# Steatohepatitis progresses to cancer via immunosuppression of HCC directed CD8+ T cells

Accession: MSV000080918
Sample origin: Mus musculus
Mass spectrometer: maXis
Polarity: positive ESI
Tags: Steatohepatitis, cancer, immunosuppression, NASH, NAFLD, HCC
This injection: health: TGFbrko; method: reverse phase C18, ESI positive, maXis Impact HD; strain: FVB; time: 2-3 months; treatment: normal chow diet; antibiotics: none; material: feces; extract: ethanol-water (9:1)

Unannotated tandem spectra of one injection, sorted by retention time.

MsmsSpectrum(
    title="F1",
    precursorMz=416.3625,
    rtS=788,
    mzs=np.array([109.0609, 122.0718, 138.0721, 145.0972, 150.0668, 151.0754, 152.0860, 165.0878, 177.0900, 191.1057, 192.1133, 205.1243, 206.1213, 209.0104, 234.1688, 349.2126, 414.2847, 416.3655]),
    intensities=np.array([3, 3, 5, 4, 15, 78, 6, 4, 7, 10, 3, 8, 4, 3, 4, 3, 5, 100])
)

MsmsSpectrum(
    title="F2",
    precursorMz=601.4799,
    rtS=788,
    mzs=np.array([103.9675, 139.1135, 143.1035, 167.0630, 215.1402, 264.1794, 307.9670, 321.2388, 322.1482, 337.1601, 404.2245, 467.3184, 496.3328, 583.4531, 598.4280, 598.5287, 599.4676, 601.4767]),
    intensities=np.array([6, 6, 5, 5, 5, 6, 8, 11, 11, 8, 10, 6, 5, 6, 8, 6, 35, 100])
)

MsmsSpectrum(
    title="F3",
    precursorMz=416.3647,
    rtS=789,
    mzs=np.array([123.0826, 135.1169, 149.0943, 150.0663, 151.0749, 152.0810, 162.9055, 164.0837, 165.0818, 166.0830, 177.0915, 180.1003, 191.1069, 192.1119, 205.1206, 229.1561, 399.1765, 416.3657]),
    intensities=np.array([3, 2, 3, 19, 54, 7, 2, 3, 2, 2, 3, 2, 11, 3, 7, 2, 3, 100])
)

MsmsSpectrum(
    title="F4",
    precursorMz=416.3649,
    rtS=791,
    mzs=np.array([83.0853, 123.0795, 137.0643, 137.1295, 150.0688, 151.0749, 152.0779, 163.0736, 173.0909, 191.1062, 191.1683, 206.1384, 211.1800, 219.1360, 388.3235, 413.2973, 414.2789, 416.3644]),
    intensities=np.array([4, 5, 3, 3, 10, 51, 11, 5, 3, 18, 4, 3, 3, 4, 3, 3, 4, 100])
)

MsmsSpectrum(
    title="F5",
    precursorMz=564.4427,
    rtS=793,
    mzs=np.array([136.9545, 175.9874, 200.1034, 202.1222, 264.2700, 320.1879, 350.1940, 521.3948, 544.5107, 545.5308, 548.4113, 549.4118, 561.3657, 561.4285, 561.4990, 562.4413, 562.5289, 564.4413]),
    intensities=np.array([5, 10, 6, 10, 8, 6, 6, 6, 7, 6, 45, 13, 7, 16, 6, 20, 8, 100])
)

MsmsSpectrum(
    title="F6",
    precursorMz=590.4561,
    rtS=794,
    mzs=np.array([82.0374, 173.0770, 202.1272, 428.3029, 531.3848, 546.3973, 569.5016, 573.4517, 574.4237, 575.4119, 576.4373, 587.4033, 587.4921, 587.5383, 588.4180, 588.4654, 588.5566, 590.4573]),
    intensities=np.array([4, 3, 14, 3, 5, 5, 3, 5, 24, 3, 5, 4, 9, 7, 3, 4, 7, 100])
)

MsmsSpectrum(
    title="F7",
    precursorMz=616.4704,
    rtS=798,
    mzs=np.array([149.0957, 173.0849, 201.1171, 204.1021, 216.1301, 216.1489, 217.1531, 336.1609, 337.1714, 338.1740, 362.1768, 363.1827, 390.2035, 488.3275, 586.4100, 613.4044, 614.4688, 616.4676]),
    intensities=np.array([20, 9, 9, 9, 13, 9, 13, 11, 19, 11, 11, 8, 8, 11, 9, 8, 10, 100])
)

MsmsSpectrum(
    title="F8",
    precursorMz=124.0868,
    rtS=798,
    mzs=np.array([83.0594, 124.0852]),
    intensities=np.array([2, 100])
)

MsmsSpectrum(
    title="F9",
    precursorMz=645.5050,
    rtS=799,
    mzs=np.array([254.9684, 263.1622, 321.2389, 343.2215, 363.2468, 364.2568, 365.2021, 369.2380, 519.3481, 577.4802, 578.5146, 624.4377, 630.4741, 631.4830, 642.4673, 642.5210, 643.4854, 645.5011]),
    intensities=np.array([8, 13, 8, 9, 24, 30, 10, 12, 7, 11, 12, 19, 9, 8, 20, 19, 64, 100])
)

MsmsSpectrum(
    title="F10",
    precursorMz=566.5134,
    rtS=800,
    mzs=np.array([145.1011, 174.0911, 253.2186, 266.2790, 270.2393, 278.2833, 279.2790, 281.2996, 282.2861, 296.2924, 299.3105, 327.3353, 530.4835, 548.5060, 549.5100, 563.4557, 564.4438, 566.5102]),
    intensities=np.array([18, 20, 32, 22, 23, 30, 18, 21, 27, 21, 16, 19, 19, 89, 34, 30, 40, 100])
)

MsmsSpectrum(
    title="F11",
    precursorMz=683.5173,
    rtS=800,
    mzs=np.array([85.0294, 101.0686, 188.0312, 211.0812, 263.1676, 268.1238, 283.1895, 329.2783, 371.2401, 412.3343, 422.3556, 521.2911, 664.4664, 673.6199, 680.5055, 681.5084, 681.5505, 683.5168]),
    intensities=np.array([7, 5, 5, 6, 7, 6, 7, 9, 6, 5, 5, 6, 5, 8, 7, 22, 11, 100])
)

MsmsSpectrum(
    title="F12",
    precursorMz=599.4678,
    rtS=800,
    mzs=np.array([186.1271, 203.1761, 247.8334, 302.2144, 321.1398, 323.1481, 347.2831, 352.2289, 363.1827, 583.5269, 596.4139, 596.4544, 596.5084, 596.5696, 597.4192, 597.4880, 597.8976, 599.4633]),
    intensities=np.array([8, 11, 10, 7, 11, 9, 7, 8, 11, 9, 19, 12, 10, 8, 12, 19, 8, 100])
)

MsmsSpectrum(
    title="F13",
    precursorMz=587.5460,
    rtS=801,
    mzs=np.array([101.0936, 190.9027, 202.1292, 210.1247, 273.1795, 276.0737, 278.6904, 280.2742, 385.1995, 516.0632, 574.4023, 575.4265, 576.4358, 584.3842, 584.4942, 585.4903, 585.5350, 587.5475]),
    intensities=np.array([5, 3, 3, 3, 3, 4, 3, 4, 4, 4, 5, 3, 3, 3, 11, 27, 11, 100])
)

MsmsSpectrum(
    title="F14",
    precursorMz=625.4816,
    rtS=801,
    mzs=np.array([111.1198, 260.2437, 263.1709, 305.8714, 317.2122, 343.2580, 345.2210, 347.2524, 446.1694, 520.5953, 536.9197, 613.7968, 622.0329, 622.4271, 622.6738, 623.4586, 623.5541, 625.4806]),
    intensities=np.array([6, 7, 9, 7, 12, 6, 6, 12, 7, 6, 6, 6, 6, 16, 7, 17, 9, 100])
)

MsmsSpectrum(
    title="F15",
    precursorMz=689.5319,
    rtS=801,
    mzs=np.array([101.0721, 109.0996, 224.1348, 262.2272, 282.3115, 316.1267, 339.2076, 367.1836, 385.2000, 511.8583, 549.4897, 591.6895, 611.3034, 674.0458, 685.5389, 686.5595, 687.5476, 689.5305]),
    intensities=np.array([7, 5, 6, 5, 6, 6, 5, 10, 6, 6, 6, 5, 5, 6, 13, 27, 17, 100])
)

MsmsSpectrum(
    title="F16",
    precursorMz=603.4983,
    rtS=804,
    mzs=np.array([157.1195, 190.0637, 231.1427, 247.8291, 273.1769, 294.1360, 432.1993, 438.7784, 455.3213, 471.3626, 488.7675, 582.4890, 582.5784, 583.4921, 600.4772, 601.4847, 601.7428, 603.4907]),
    intensities=np.array([7, 5, 5, 7, 6, 5, 6, 5, 6, 5, 5, 7, 6, 6, 30, 60, 6, 100])
)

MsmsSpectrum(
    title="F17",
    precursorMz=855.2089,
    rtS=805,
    mzs=np.array([83.0859, 117.0917, 182.0996, 232.1395, 285.0112, 299.0637, 387.2882, 447.1039, 633.3227, 635.3937, 799.8673, 813.5450, 851.3200, 851.5838, 851.6619, 853.5780, 853.6677, 855.2045]),
    intensities=np.array([6, 5, 7, 4, 8, 8, 7, 7, 5, 6, 5, 6, 9, 9, 6, 6, 11, 100])
)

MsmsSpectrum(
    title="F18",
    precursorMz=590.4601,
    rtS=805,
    mzs=np.array([142.9343, 202.1179, 294.1122, 296.1213, 307.8852, 308.1291, 364.1945, 420.2469, 511.2749, 574.4200, 576.4457, 577.5514, 584.4107, 587.4263, 587.5502, 588.4921, 588.5525, 590.4583]),
    intensities=np.array([3, 4, 6, 4, 3, 9, 3, 4, 4, 3, 7, 3, 6, 5, 100, 29, 51, 59])
)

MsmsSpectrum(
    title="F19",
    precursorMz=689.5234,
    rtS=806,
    mzs=np.array([101.1009, 176.1487, 298.1697, 325.2301, 361.2788, 403.2522, 578.9525, 602.4770, 670.4992, 681.5269, 686.2056, 686.4879, 686.5530, 687.1199, 687.4313, 687.4669, 687.5447, 689.5150]),
    intensities=np.array([4, 4, 4, 5, 4, 4, 4, 8, 4, 4, 5, 5, 14, 4, 7, 12, 28, 100])
)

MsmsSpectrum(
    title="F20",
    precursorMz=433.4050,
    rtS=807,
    mzs=np.array([113.1292, 123.0482, 163.1140, 184.8918, 190.0994, 201.0423, 257.1493, 310.1570, 370.1155, 389.0323, 393.3123, 406.9093, 413.2903, 430.3693, 430.4746, 431.3850, 433.4019]),
    intensities=np.array([4, 2, 5, 11, 9, 5, 4, 4, 4, 5, 4, 4, 3, 3, 4, 5, 100])
)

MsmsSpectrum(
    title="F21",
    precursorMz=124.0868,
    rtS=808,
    mzs=np.array([82.0645, 124.0865]),
    intensities=np.array([3, 100])
)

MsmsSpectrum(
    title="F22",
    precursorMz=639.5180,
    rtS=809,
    mzs=np.array([115.0732, 133.9740, 165.0922, 173.0843, 175.1490, 217.1464, 296.2691, 316.7421, 356.2574, 421.2710, 575.3809, 626.4232, 636.4836, 636.5256, 636.9354, 637.5209, 637.5659, 639.5178]),
    intensities=np.array([2, 2, 3, 3, 2, 4, 3, 2, 3, 2, 3, 3, 6, 3, 3, 6, 3, 100])
)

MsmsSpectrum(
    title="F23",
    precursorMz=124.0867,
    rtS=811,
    mzs=np.array([83.0601, 124.0872]),
    intensities=np.array([4, 100])
)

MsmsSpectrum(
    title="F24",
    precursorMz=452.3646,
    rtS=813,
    mzs=np.array([183.0456, 187.0315, 187.0833, 216.9201, 228.0979, 252.1248, 293.2186, 355.0787, 388.8500, 417.2222, 449.3053, 449.3605, 450.3083, 452.3618]),
    intensities=np.array([6, 7, 7, 4, 11, 5, 5, 10, 4, 6, 6, 5, 13, 100])
)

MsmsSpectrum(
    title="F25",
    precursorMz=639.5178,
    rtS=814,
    mzs=np.array([87.0451, 247.1275, 309.6912, 323.1446, 337.2547, 339.2458, 357.2792, 359.2250, 406.2317, 546.3995, 591.2984, 606.4497, 620.5386, 636.5069, 636.5648, 637.4222, 637.5119, 639.5147]),
    intensities=np.array([3, 4, 2, 3, 3, 3, 5, 3, 2, 2, 2, 2, 2, 6, 3, 5, 15, 100])
)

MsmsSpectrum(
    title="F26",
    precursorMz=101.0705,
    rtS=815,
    mzs=np.array([83.0860, 101.0706]),
    intensities=np.array([7, 100])
)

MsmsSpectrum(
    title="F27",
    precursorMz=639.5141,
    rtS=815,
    mzs=np.array([165.0896, 195.9916, 218.1168, 255.2128, 277.2140, 287.1656, 295.2280, 355.2625, 357.2764, 418.3297, 538.4214, 551.5128, 560.3987, 594.0375, 612.4247, 636.4980, 637.4817, 639.5197]),
    intensities=np.array([2, 2, 2, 2, 3, 3, 2, 3, 5, 2, 3, 4, 2, 3, 4, 4, 6, 100])
)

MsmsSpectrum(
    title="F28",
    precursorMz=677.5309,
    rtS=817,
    mzs=np.array([102.1250, 110.0340, 171.0591, 173.1327, 175.1477, 202.1220, 203.1287, 232.1341, 262.1959, 264.8335, 329.2430, 395.2864, 588.4536, 645.5449, 674.5207, 675.4923, 675.5576, 677.5302]),
    intensities=np.array([3, 4, 3, 6, 5, 8, 4, 3, 3, 4, 4, 4, 3, 3, 6, 16, 12, 100])
)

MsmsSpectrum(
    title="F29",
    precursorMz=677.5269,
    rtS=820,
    mzs=np.array([142.9142, 175.1461, 273.1863, 295.2198, 296.9618, 319.2232, 337.2355, 355.2650, 372.3271, 564.8602, 612.4694, 655.4463, 666.4402, 674.5338, 675.4884, 675.5448, 675.5997, 677.5311]),
    intensities=np.array([3, 2, 3, 5, 3, 3, 4, 2, 3, 3, 3, 3, 3, 6, 11, 12, 7, 100])
)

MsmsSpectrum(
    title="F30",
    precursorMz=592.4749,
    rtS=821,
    mzs=np.array([202.1221, 230.1492, 340.2812, 348.2562, 385.2067, 482.5286, 511.2872, 548.4147, 563.4297, 564.4413, 576.3953, 576.4425, 577.4342, 589.5119, 589.5444, 590.3849, 590.4742, 592.4740]),
    intensities=np.array([7, 5, 5, 10, 5, 4, 4, 5, 4, 5, 4, 18, 6, 6, 4, 4, 100, 100])
)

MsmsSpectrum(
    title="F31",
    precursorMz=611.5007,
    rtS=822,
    mzs=np.array([195.0682, 205.0924, 263.1603, 325.2188, 445.3582, 447.2973, 525.8559, 570.5415, 594.4654, 608.3638, 608.4156, 608.6628, 609.3371, 609.4206, 609.4777, 609.6597, 609.7636, 611.4993]),
    intensities=np.array([4, 4, 4, 4, 4, 5, 4, 4, 4, 4, 15, 11, 4, 9, 24, 5, 4, 100])
)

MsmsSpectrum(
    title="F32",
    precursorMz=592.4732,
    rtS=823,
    mzs=np.array([142.9357, 202.1209, 218.1466, 265.0596, 280.1464, 376.1876, 511.3022, 547.4229, 548.4105, 575.4498, 576.4445, 577.4441, 578.4474, 589.4559, 589.5313, 590.3892, 590.4752, 592.4742]),
    intensities=np.array([13, 9, 4, 5, 4, 5, 7, 4, 9, 5, 20, 7, 6, 18, 8, 4, 100, 90])
)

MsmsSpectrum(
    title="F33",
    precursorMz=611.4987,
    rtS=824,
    mzs=np.array([189.1432, 263.1638, 282.3137, 293.1917, 327.2291, 358.2224, 370.2273, 471.3828, 566.4968, 583.9825, 607.2385, 608.4180, 608.4742, 608.8877, 609.3301, 609.4147, 609.4804, 611.4985]),
    intensities=np.array([3, 5, 5, 3, 4, 4, 4, 7, 3, 4, 3, 12, 4, 5, 3, 8, 31, 100])
)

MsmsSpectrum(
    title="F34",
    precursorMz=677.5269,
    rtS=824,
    mzs=np.array([142.9357, 163.1438, 186.1213, 202.1274, 337.2155, 339.3446, 363.2784, 371.2378, 410.2729, 413.3099, 577.3921, 606.5472, 625.4017, 674.2369, 674.5635, 675.4359, 675.5328, 677.5341]),
    intensities=np.array([6, 4, 4, 3, 3, 4, 3, 4, 4, 3, 3, 5, 4, 6, 7, 4, 17, 100])
)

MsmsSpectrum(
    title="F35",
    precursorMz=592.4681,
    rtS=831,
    mzs=np.array([188.1055, 202.1216, 217.1521, 280.1118, 532.4119, 546.4383, 548.4090, 549.4134, 550.4091, 563.4218, 564.4484, 574.4252, 576.4371, 577.4389, 578.4460, 589.4686, 590.4709, 592.4702]),
    intensities=np.array([7, 4, 3, 2, 2, 2, 9, 4, 2, 2, 2, 2, 28, 9, 3, 3, 11, 100])
)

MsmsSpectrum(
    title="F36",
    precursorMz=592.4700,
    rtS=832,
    mzs=np.array([188.1061, 202.1232, 216.1380, 217.1406, 532.4135, 548.4115, 564.4409, 576.4392, 577.4397, 578.4484, 588.5436, 589.4106, 589.4581, 589.5131, 589.5599, 590.4260, 590.4740, 592.4708]),
    intensities=np.array([5, 12, 4, 2, 3, 10, 2, 30, 12, 6, 2, 2, 3, 3, 4, 2, 13, 100])
)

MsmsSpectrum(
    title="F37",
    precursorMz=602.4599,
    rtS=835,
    mzs=np.array([192.0792, 321.1435, 322.1498, 327.2306, 335.1535, 348.1576, 363.2216, 447.8286, 516.3483, 532.3645, 536.5695, 556.5575, 572.4139, 587.4385, 599.4667, 599.5201, 600.5201, 602.4637]),
    intensities=np.array([13, 20, 25, 15, 13, 17, 13, 13, 30, 13, 12, 12, 16, 20, 20, 60, 12, 100])
)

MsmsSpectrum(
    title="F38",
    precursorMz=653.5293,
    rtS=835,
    mzs=np.array([118.0918, 245.1853, 358.2215, 380.7708, 391.2614, 527.8100, 580.5882, 586.5232, 591.7226, 650.1534, 650.4290, 650.4862, 651.5012, 651.5991, 651.6828, 651.8185, 651.9467, 653.5286]),
    intensities=np.array([2, 1, 2, 1, 2, 2, 2, 3, 2, 2, 3, 2, 8, 3, 3, 2, 2, 100])
)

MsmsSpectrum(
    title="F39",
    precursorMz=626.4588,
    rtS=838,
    mzs=np.array([132.9591, 173.0860, 202.1237, 233.0798, 310.1479, 322.1431, 343.0100, 348.1612, 352.1784, 354.1981, 355.1969, 364.1970, 366.1989, 372.0998, 610.4382, 623.9108, 624.4962, 626.4658]),
    intensities=np.array([11, 9, 14, 7, 8, 12, 10, 9, 6, 13, 8, 8, 7, 8, 9, 7, 8, 100])
)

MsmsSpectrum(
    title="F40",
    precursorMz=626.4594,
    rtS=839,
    mzs=np.array([202.1261, 281.1977, 305.1120, 306.1461, 322.1404, 338.1729, 347.2558, 350.1743, 350.2795, 366.2078, 367.2082, 384.2947, 560.5003, 610.3836, 610.4265, 611.4297, 623.5107, 626.4521]),
    intensities=np.array([11, 9, 8, 8, 13, 9, 8, 15, 8, 9, 8, 7, 15, 8, 18, 8, 9, 100])
)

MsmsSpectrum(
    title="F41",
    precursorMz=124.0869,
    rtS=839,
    mzs=np.array([123.0939, 124.0435, 124.0867]),
    intensities=np.array([15, 4, 100])
)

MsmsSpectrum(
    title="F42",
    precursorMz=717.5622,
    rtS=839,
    mzs=np.array([159.1195, 259.1807, 337.2964, 346.0714, 379.2699, 380.2801, 430.8431, 433.3021, 550.3741, 575.5125, 653.5190, 670.4205, 700.2656, 701.0303, 714.5389, 714.9297, 715.5454, 717.5645]),
    intensities=np.array([1, 1, 2, 2, 1, 2, 1, 2, 1, 1, 3, 1, 2, 1, 3, 2, 3, 100])
)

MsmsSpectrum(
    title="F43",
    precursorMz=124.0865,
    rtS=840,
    mzs=np.array([85.0663, 124.0875]),
    intensities=np.array([4, 100])
)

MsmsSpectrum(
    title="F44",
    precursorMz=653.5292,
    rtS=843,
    mzs=np.array([189.0360, 235.0221, 264.2640, 283.2624, 354.2761, 531.4226, 586.5273, 608.8810, 613.9738, 650.4798, 651.3588, 651.4292, 651.4973, 651.5503, 651.6935, 651.8708, 651.9589, 653.5319]),
    intensities=np.array([5, 5, 4, 4, 4, 5, 5, 6, 5, 6, 5, 4, 8, 9, 8, 4, 8, 100])
)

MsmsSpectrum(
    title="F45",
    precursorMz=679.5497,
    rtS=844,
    mzs=np.array([115.0370, 118.0891, 221.0742, 245.7220, 266.2431, 339.2541, 349.2374, 369.2659, 461.2096, 536.1086, 583.4825, 608.5372, 611.3613, 675.5184, 676.4921, 677.5053, 677.5760, 679.5508]),
    intensities=np.array([2, 3, 3, 2, 2, 2, 2, 2, 2, 2, 2, 6, 2, 3, 4, 7, 4, 100])
)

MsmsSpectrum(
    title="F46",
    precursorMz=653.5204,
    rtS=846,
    mzs=np.array([95.0517, 99.0809, 115.0729, 164.0097, 175.1074, 253.8457, 301.2068, 371.2588, 447.2964, 525.8401, 554.3589, 580.7061, 586.5149, 588.5141, 650.8640, 651.4642, 651.5139, 653.5269]),
    intensities=np.array([3, 8, 4, 4, 5, 4, 5, 8, 4, 4, 4, 4, 4, 4, 5, 7, 6, 100])
)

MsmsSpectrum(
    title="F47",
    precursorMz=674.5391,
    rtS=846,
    mzs=np.array([189.1021, 223.1356, 271.0881, 323.1920, 394.3032, 437.2053, 447.2841, 606.4406, 606.5440, 607.5447, 608.5507, 648.1104, 660.6140, 671.1984, 671.4504, 671.5240, 672.5240, 674.5385]),
    intensities=np.array([5, 4, 4, 4, 4, 4, 4, 4, 100, 38, 6, 5, 5, 8, 5, 23, 15, 12])
)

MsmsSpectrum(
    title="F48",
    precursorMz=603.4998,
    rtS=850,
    mzs=np.array([132.1001, 239.0876, 252.8793, 272.1271, 307.1065, 322.2777, 322.7115, 323.0503, 334.2051, 347.2624, 430.2904, 436.1584, 588.5294, 593.8705, 600.4488, 601.4732, 601.5278, 603.4974]),
    intensities=np.array([5, 4, 4, 3, 3, 3, 3, 3, 4, 7, 3, 3, 4, 3, 6, 6, 8, 100])
)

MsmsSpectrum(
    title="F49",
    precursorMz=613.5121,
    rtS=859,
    mzs=np.array([167.0560, 216.9124, 273.1121, 299.0457, 356.0785, 434.5309, 445.1116, 496.4394, 513.4345, 518.4039, 540.6026, 608.4542, 610.5804, 611.1729, 611.3802, 611.5009, 611.5681, 613.5110]),
    intensities=np.array([6, 5, 5, 6, 5, 7, 5, 5, 7, 10, 6, 6, 5, 5, 8, 37, 7, 100])
)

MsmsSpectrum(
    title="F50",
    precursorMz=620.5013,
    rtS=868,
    mzs=np.array([189.1106, 202.1137, 339.1841, 343.2218, 416.2697, 450.1496, 561.4473, 562.1166, 576.4396, 592.4704, 604.4749, 605.4772, 617.4164, 617.4894, 617.9182, 618.4992, 618.5358, 620.5018]),
    intensities=np.array([8, 5, 7, 10, 4, 4, 7, 5, 5, 5, 39, 15, 5, 5, 4, 6, 7, 100])
)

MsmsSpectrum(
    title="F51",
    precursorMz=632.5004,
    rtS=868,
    mzs=np.array([123.1143, 202.1217, 306.1492, 336.1788, 338.1739, 349.1664, 349.2563, 350.1773, 361.0042, 366.2006, 415.3618, 572.4407, 616.4592, 617.4772, 629.5108, 629.5856, 630.5128, 632.5000]),
    intensities=np.array([5, 17, 5, 5, 10, 4, 6, 7, 4, 5, 4, 5, 22, 6, 51, 5, 15, 100])
)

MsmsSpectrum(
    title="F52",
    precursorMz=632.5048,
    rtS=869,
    mzs=np.array([151.0706, 202.1225, 217.1523, 226.9570, 306.1449, 323.1507, 334.1581, 339.1790, 349.1811, 351.1948, 365.7289, 366.2038, 367.2037, 616.4680, 617.4705, 629.5134, 630.5211, 632.5042]),
    intensities=np.array([5, 10, 5, 4, 3, 3, 4, 4, 4, 3, 4, 7, 5, 18, 8, 23, 13, 100])
)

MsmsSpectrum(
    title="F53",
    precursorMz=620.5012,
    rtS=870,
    mzs=np.array([83.0623, 189.1076, 202.1317, 216.9244, 284.1384, 343.2210, 573.4188, 574.2253, 574.4636, 576.4599, 603.4819, 604.4720, 605.4727, 617.5085, 617.5651, 618.4845, 618.5583, 620.5050]),
    intensities=np.array([4, 5, 7, 8, 4, 14, 4, 4, 6, 8, 4, 31, 14, 5, 5, 5, 4, 100])
)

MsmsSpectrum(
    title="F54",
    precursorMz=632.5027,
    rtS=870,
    mzs=np.array([151.0759, 202.1230, 226.9571, 229.1062, 310.1420, 320.1606, 321.1547, 327.9994, 338.1825, 349.1815, 349.2706, 598.7054, 616.4677, 617.4742, 629.5129, 630.5008, 630.5587, 632.5020]),
    intensities=np.array([4, 18, 7, 4, 5, 4, 5, 4, 9, 8, 4, 5, 9, 6, 14, 5, 7, 100])
)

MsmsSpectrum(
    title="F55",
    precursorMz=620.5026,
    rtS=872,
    mzs=np.array([158.0961, 161.0852, 202.1213, 217.1487, 222.1425, 226.9527, 293.1987, 379.1905, 502.8861, 576.4429, 604.4713, 605.4722, 616.4525, 617.4118, 617.4995, 617.5609, 618.4931, 620.5023]),
    intensities=np.array([8, 5, 16, 6, 6, 8, 6, 6, 5, 9, 39, 17, 6, 6, 6, 6, 14, 100])
)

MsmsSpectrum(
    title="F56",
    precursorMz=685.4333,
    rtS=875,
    mzs=np.array([101.0943, 117.0877, 226.9501, 252.1453, 273.1877, 279.2027, 305.8727, 363.9128, 388.2489, 438.6796, 447.2878, 505.3513, 520.3460, 600.7156, 619.1541, 667.4631, 673.0516, 685.4372]),
    intensities=np.array([3, 2, 3, 3, 3, 3, 3, 2, 3, 2, 3, 3, 2, 3, 3, 2, 3, 100])
)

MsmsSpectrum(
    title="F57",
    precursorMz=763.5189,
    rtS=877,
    mzs=np.array([101.0708, 102.0756, 200.9572, 226.9545, 253.8802, 317.2037, 420.8855, 556.8757, 624.8358, 692.8430, 693.5675, 694.5739, 694.7621, 695.5750, 737.8563, 757.8899, 760.4915, 761.4852]),
    intensities=np.array([100, 7, 2, 4, 2, 2, 3, 3, 5, 3, 12, 7, 2, 3, 3, 2, 5, 2])
)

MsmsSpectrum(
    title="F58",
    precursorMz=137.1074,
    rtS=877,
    mzs=np.array([136.0524, 136.0811, 136.1064, 137.0813, 137.1078]),
    intensities=np.array([4, 13, 15, 9, 100])
)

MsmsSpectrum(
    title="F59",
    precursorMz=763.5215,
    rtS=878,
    mzs=np.array([90.9759, 101.0709, 102.0735, 158.9629, 191.1105, 226.9505, 294.9401, 362.9181, 384.7208, 467.3138, 524.3630, 624.8408, 692.8054, 693.5571, 694.5551, 694.5923, 760.4972, 763.5239]),
    intensities=np.array([6, 100, 17, 9, 4, 21, 9, 9, 4, 5, 5, 4, 6, 17, 4, 5, 8, 13])
)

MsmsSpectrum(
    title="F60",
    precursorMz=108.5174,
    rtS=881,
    mzs=np.array([91.9604, 95.5085, 97.0081, 98.0165, 98.5124, 108.5170]),
    intensities=np.array([4, 11, 11, 10, 20, 100])
)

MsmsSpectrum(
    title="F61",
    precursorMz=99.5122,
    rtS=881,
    mzs=np.array([74.9386, 78.9990, 80.9323, 88.0044, 89.0016, 93.0032, 96.0066, 96.9886, 97.0098, 98.0085]),
    intensities=np.array([4, 10, 5, 62, 8, 5, 5, 6, 100, 6])
)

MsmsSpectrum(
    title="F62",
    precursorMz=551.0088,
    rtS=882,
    mzs=np.array([95.0108, 115.9644, 117.9600, 153.0376, 240.0523, 276.8399, 433.9314, 480.7614, 526.4943, 527.9943, 528.5032, 528.9954, 529.4940, 536.9986, 537.4954, 537.9983, 539.5025, 541.0095]),
    intensities=np.array([18, 31, 18, 9, 8, 10, 9, 14, 9, 100, 25, 8, 9, 65, 23, 17, 22, 8])
)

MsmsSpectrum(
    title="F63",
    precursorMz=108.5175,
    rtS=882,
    mzs=np.array([86.0016, 87.0007, 88.0059, 88.9512, 95.0118, 95.0293, 97.0100, 97.9541, 98.0143, 98.0482, 100.0135, 106.0029, 106.0139, 107.0117]),
    intensities=np.array([19, 10, 30, 16, 8, 20, 62, 21, 100, 23, 47, 21, 21, 18])
)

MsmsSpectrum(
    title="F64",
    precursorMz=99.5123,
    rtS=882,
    mzs=np.array([74.9355, 78.9990, 87.0046, 88.0044, 88.9996, 93.0046, 96.0007, 97.0096, 98.0092]),
    intensities=np.array([3, 13, 11, 52, 10, 3, 5, 100, 6])
)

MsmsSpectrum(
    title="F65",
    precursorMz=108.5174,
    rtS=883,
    mzs=np.array([77.0006, 85.0062, 86.0057, 87.0041, 88.0042, 88.9960, 92.9480, 94.0071, 94.9955, 95.0133, 96.0092, 96.9619, 98.0126, 99.0099, 99.9492, 104.0220, 105.0133, 106.0125]),
    intensities=np.array([19, 19, 17, 100, 35, 14, 13, 28, 13, 17, 93, 22, 96, 17, 11, 12, 15, 13])
)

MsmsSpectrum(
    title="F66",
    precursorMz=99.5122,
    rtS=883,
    mzs=np.array([77.9985, 79.9959, 87.0037, 87.1018, 88.0044, 89.0014, 90.9473, 92.9468, 93.0023, 96.0098, 96.9207, 97.0099, 97.0964, 98.0076]),
    intensities=np.array([6, 3, 43, 5, 42, 6, 6, 4, 3, 45, 4, 100, 3, 16])
)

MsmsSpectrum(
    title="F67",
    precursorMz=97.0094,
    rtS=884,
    mzs=np.array([87.0037, 95.0018, 95.0122, 95.1191]),
    intensities=np.array([100, 17, 19, 5])
)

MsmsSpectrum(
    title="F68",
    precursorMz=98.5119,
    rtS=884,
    mzs=np.array([77.0003, 78.0009, 78.9990, 83.9962, 86.0079, 87.0039, 88.0049, 88.9453, 90.0061, 90.9467, 91.1102, 94.0075, 95.0117, 96.0094, 97.0098]),
    intensities=np.array([2, 7, 6, 3, 13, 91, 17, 2, 6, 9, 3, 2, 8, 100, 39])
)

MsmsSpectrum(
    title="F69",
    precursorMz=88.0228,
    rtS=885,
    mzs=np.array([77.0010, 77.9990, 86.0049]),
    intensities=np.array([11, 69, 100])
)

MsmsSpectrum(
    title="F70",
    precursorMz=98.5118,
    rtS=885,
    mzs=np.array([77.9977, 86.0065, 87.0040, 90.9461, 95.0100, 96.0093, 97.0093]),
    intensities=np.array([10, 7, 100, 3, 8, 76, 14])
)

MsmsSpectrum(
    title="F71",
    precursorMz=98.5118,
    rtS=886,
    mzs=np.array([77.9977, 82.9969, 86.0053, 87.0036, 88.0039, 90.9475, 95.0102, 96.0092, 96.0539, 97.0094]),
    intensities=np.array([12, 5, 8, 100, 5, 2, 6, 93, 2, 5])
)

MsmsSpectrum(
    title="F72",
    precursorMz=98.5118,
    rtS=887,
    mzs=np.array([77.9991, 86.0057, 87.0041, 88.0021, 90.9467, 95.0114, 96.0089, 97.0106]),
    intensities=np.array([6, 8, 100, 3, 5, 4, 77, 6])
)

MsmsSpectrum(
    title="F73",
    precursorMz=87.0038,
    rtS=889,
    mzs=np.array([77.9995, 85.0072, 87.0046]),
    intensities=np.array([52, 19, 100])
)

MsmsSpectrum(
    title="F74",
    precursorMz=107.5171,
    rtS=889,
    mzs=np.array([86.0074, 87.0063, 88.9518, 89.0037, 93.0189, 95.0109, 96.0085, 97.8704, 97.9325, 97.9535, 98.0120, 98.0384, 104.0151]),
    intensities=np.array([100, 11, 13, 10, 6, 37, 48, 4, 7, 22, 7, 4, 9])
)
